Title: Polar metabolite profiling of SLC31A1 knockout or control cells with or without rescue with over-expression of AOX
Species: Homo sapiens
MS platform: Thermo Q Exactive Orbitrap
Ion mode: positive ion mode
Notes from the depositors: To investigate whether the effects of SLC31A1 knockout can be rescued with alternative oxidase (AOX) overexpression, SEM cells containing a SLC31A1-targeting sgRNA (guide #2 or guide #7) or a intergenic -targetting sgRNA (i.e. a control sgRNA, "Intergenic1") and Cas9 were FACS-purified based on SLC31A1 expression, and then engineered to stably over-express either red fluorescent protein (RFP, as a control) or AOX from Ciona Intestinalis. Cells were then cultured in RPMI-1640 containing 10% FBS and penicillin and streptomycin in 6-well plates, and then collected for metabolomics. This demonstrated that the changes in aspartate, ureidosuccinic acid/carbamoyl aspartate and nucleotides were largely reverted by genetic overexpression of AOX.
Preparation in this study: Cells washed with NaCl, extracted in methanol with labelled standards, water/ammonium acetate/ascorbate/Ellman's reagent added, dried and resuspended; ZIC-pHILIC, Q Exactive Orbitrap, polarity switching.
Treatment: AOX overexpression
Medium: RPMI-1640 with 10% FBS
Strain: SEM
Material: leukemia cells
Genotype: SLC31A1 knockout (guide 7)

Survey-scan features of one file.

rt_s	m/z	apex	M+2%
1196	315.970	1.0e5	-
1196	221.017	7.9e4	-
1196	119.040	7.4e4	-
1196	390.876	6.5e4	-
1196	198.001	6.5e4	-
1196	239.028	6.3e4	-
1196	237.994	5.9e4	-
1196	400.855	4.6e4	-
1196	141.051	3.3e4	-
1196	256.984	2.5e4	-
1196	244.933	2.3e4	-
1197	374.902	1.8e5	11
1197	296.925	1.8e5	-
1197	182.078	1.3e5	-
1197	422.864	4.7e4	-
1197	120.066	4.2e4	-
1197	280.983	3.0e4	-
1197	97.991	2.5e4	-
1199	166.065	4.6e4	-
1199	452.880	3.8e4	-
1199	378.899	3.2e4	-
1199	163.033	2.5e4	-
